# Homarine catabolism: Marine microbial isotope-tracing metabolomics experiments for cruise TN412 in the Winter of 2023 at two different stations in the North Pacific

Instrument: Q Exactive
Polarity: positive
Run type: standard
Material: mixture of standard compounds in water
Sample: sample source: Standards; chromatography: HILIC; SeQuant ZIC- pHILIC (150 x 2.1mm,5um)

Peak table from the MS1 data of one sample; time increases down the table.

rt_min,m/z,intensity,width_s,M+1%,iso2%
21.43,96.056,4.2e4,19,-,-
21.47,75.056,2.0e5,11,-,-
21.49,112.051,3.0e4,49,-,-
21.53,200.968,2.8e4,93,-,-
21.57,100.076,1.7e5,96,-,-
21.66,77.039,4.9e4,43,-,-
21.66,85.077,2.8e4,122,-,-
21.69,92.037,1.4e5,70,-,-
21.72,60.045,2.1e5,292,-,-
21.72,100.076,1.5e5,10,-,-
21.77,136.062,4.1e4,104,-,-
21.77,142.006,3.8e4,22,-,-
21.77,241.976,3.6e4,49,-,-
21.78,64.017,3.9e4,124,-,-
21.85,306.911,3.3e4,38,-,-
21.85,166.966,3.3e4,88,-,-
21.86,112.051,3.1e4,37,-,-
21.88,164.971,7.9e4,131,-,-
21.88,158.986,3.4e4,108,-,-
21.94,139.988,1.3e5,145,-,-
21.96,178.986,1.1e5,133,-,-
21.96,209.013,3.7e4,19,-,-
22.00,77.039,3.7e4,11,-,-
22.02,142.006,5.0e4,14,-,-
22.11,129.077,5.3e4,87,-,-
22.14,142.006,4.5e4,16,-,-
22.14,125.071,3.7e4,50,-,-
22.36,96.089,7.3e4,42,-,-
22.36,142.006,4.8e4,25,-,-
22.61,62.982,1.2e5,4,-,-
22.66,142.006,5.0e4,14,-,-
22.69,134.064,4.0e4,42,-,-
22.75,283.972,2.6e4,42,-,-
22.80,185.941,3.3e4,16,-,-
22.83,181.939,8.2e4,24,-,-
22.88,201.030,3.9e4,52,-,-
22.90,183.939,3.3e4,20,-,-
22.91,144.037,2.7e4,38,-,-
22.93,216.966,4.0e4,42,-,-
22.97,161.050,6.0e4,225,-,-
22.97,163.029,3.2e4,31,-,-
22.97,181.006,2.9e4,57,-,-
22.97,226.956,2.9e4,15,-,-
22.99,141.051,1.5e5,334,-,-
22.99,142.006,5.9e4,11,-,-
23.01,276.945,1.0e5,66,-,-
23.01,223.993,5.4e4,161,-,-
23.02,174.013,8.3e4,64,-,-
23.02,145.019,6.8e4,44,-,-
23.02,276.933,6.2e4,110,-,-
23.02,217.008,4.8e4,41,-,-
23.02,260.998,4.5e4,204,-,-
23.02,200.977,3.5e4,25,-,-
23.02,342.905,3.1e4,71,-,-
23.05,142.006,6.6e4,6,-,-
23.07,100.076,1.5e5,81,-,-
23.08,96.024,1.5e5,20,-,-
23.08,125.038,7.5e4,110,-,-
23.08,112.062,6.8e4,19,-,-
23.08,94.046,3.7e4,11,-,-
23.10,532.440,3.0e4,50,-,-
23.10,415.942,3.0e4,56,-,-
23.11,77.039,1.1e5,8,-,-
23.16,198.956,7.5e4,48,-,-
23.16,235.960,5.8e4,52,-,-
23.18,215.974,8.0e4,259,-,-
23.18,358.906,2.7e4,63,-,-
23.19,100.025,1.5e5,44,-,-
23.19,142.006,6.7e4,14,-,-
23.19,96.958,5.9e4,43,-,-
23.21,182.966,2.0e5,102,-,-
23.21,203.994,1.1e5,62,-,-
23.21,313.950,5.6e4,56,-,-
23.21,103.017,2.7e4,57,-,-
23.22,304.946,1.4e5,71,-,-
23.25,96.024,1.5e5,12,-,-
23.25,199.996,5.4e4,175,-,-
23.27,237.981,3.6e4,45,-,-
23.28,175.981,1.2e5,70,-,-
23.28,247.983,9.9e4,60,-,-
23.28,134.955,5.7e4,48,-,-
23.28,410.885,4.5e4,57,-,-
23.28,366.895,4.0e4,56,-,-
23.28,263.973,2.9e4,34,-,-
23.30,219.971,1.3e5,67,-,-
23.30,116.002,8.0e4,130,-,-
23.30,124.041,6.3e4,55,-,-
23.30,199.980,5.6e4,68,-,-
23.30,338.920,5.1e4,80,-,-
23.30,160.004,3.6e4,44,-,-
23.30,367.930,3.5e4,24,-,-
23.32,152.965,5.5e4,51,-,-
23.32,282.938,5.3e4,93,-,-
23.32,178.014,5.0e4,60,-,-
23.32,297.972,2.7e4,34,-,-
23.33,85.077,4.1e4,8,-,-
23.35,128.954,2.0e5,4,-,-
23.35,77.039,1.2e5,15,-,-
23.35,87.092,6.7e4,6,-,-
23.35,192.958,4.6e4,27,-,-
23.35,130.933,3.0e4,35,-,-
23.35,350.918,2.8e4,53,-,-
23.36,174.947,1.1e5,63,-,-
23.36,142.006,7.8e4,20,-,-
23.36,263.961,5.6e4,63,-,-
23.36,234.134,3.1e4,18,-,-
23.36,297.949,3.0e4,60,-,-
23.36,281.971,2.9e4,40,-,-
23.38,97.008,2.1e5,22,-,-
23.38,298.927,8.8e4,74,-,-
23.38,216.954,7.9e4,69,-,-
23.38,348.936,7.6e4,68,-,-
23.38,392.925,4.0e4,49,-,-
23.38,199.990,3.6e4,30,-,-
23.39,260.944,1.3e5,105,-,-
23.39,95.040,1.3e5,33,-,-
23.41,155.990,7.3e4,61,-,-
23.42,74.061,1.6e5,167,-,-
23.42,175.990,2.7e4,46,-,-
23.44,291.095,3.0e4,39,-,-
23.46,256.959,1.9e5,85,-,-
23.46,238.948,1.0e5,59,-,-
23.46,242.946,7.7e4,70,-,-
23.46,358.894,5.1e4,36,-,-
23.46,121.027,5.1e4,63,-,-
23.47,77.039,1.2e5,5,-,-
23.47,282.925,1.1e5,56,-,-
23.47,105.045,6.6e4,26,-,-
23.47,173.017,3.8e4,66,-,-
23.47,218.943,3.0e4,56,-,-
23.47,286.935,2.7e4,48,-,-
23.47,84.012,2.7e4,54,-,-
23.49,74.061,1.9e5,5,-,-
23.50,138.976,6.8e4,41,-,-
23.52,178.956,2.9e4,61,-,-
23.53,120.043,4.1e4,70,-,-
23.56,174.985,4.1e4,21,-,-
23.59,298.915,6.5e4,164,-,-
23.59,357.927,2.6e4,88,-,-
23.61,88.113,7.9e4,321,-,-
23.62,174.001,1.9e5,73,-,-
23.62,121.019,5.1e4,44,-,-
23.64,238.936,3.6e4,28,-,-
23.67,142.006,6.7e4,5,-,-
23.72,78.014,1.3e5,115,-,-
23.72,107.071,5.1e4,69,-,-
23.72,195.983,4.2e4,59,-,-
23.73,78.998,5.3e4,34,-,-
23.75,102.022,3.0e4,18,-,-
23.76,338.907,4.5e4,39,-,-
23.76,137.050,3.2e4,35,-,-
23.79,95.040,1.5e5,67,-,-
23.79,338.895,3.9e4,9,-,-
23.81,101.026,2.8e4,72,-,-
23.82,78.998,5.3e4,71,-,-
23.86,142.006,8.2e4,12,-,-
23.86,360.889,2.8e4,31,-,-
23.87,118.035,3.3e4,33,-,-
23.89,278.928,1.1e5,60,-,-
23.89,196.967,8.7e4,84,-,-
23.90,278.941,1.6e5,88,-,-
23.90,244.941,6.7e4,33,-,-
23.90,118.006,5.3e4,63,-,-
23.90,340.915,4.2e4,23,-,-
23.92,198.962,8.2e4,31,-,-
23.92,340.891,3.0e4,14,-,-
23.93,328.911,2.8e4,19,-,-
23.93,213.924,2.8e4,12,-,-
23.93,258.941,2.6e4,32,-,-
23.95,300.911,1.1e5,19,-,-
23.95,125.038,5.5e4,40,-,-
23.95,274.919,5.4e4,26,-,-
23.95,284.921,4.8e4,18,-,-
23.95,121.019,4.1e4,29,-,-
23.96,300.922,9.4e4,26,-,-
23.98,218.949,1.5e5,82,-,-
23.99,77.039,1.7e5,38,-,-
23.99,232.114,3.2e4,19,-,-
24.01,280.936,1.3e5,63,-,-
24.01,266.923,1.2e5,66,-,-
24.01,138.066,3.0e4,33,-,-
24.02,142.006,9.9e4,18,-,-
24.02,322.905,4.7e4,23,-,-
24.02,240.931,3.5e4,66,-,-
24.04,86.061,1.6e5,110,-,-
24.07,522.842,2.8e4,19,-,-
24.09,64.017,3.6e4,66,-,-
24.10,103.087,7.4e4,24,-,-
24.10,106.087,2.7e4,67,-,-
24.12,380.900,3.3e4,25,-,-
24.12,316.905,2.9e4,20,-,-
24.12,186.912,2.7e4,15,-,-
24.13,118.990,6.2e4,72,-,-
24.13,157.029,2.8e4,50,-,-
24.13,252.928,2.7e4,27,-,-
24.15,75.056,2.1e5,51,-,-
24.16,77.039,1.8e5,12,-,-
24.16,124.044,3.1e4,39,-,-
24.16,380.874,3.0e4,23,-,-
24.18,113.116,1.5e5,59,-,-
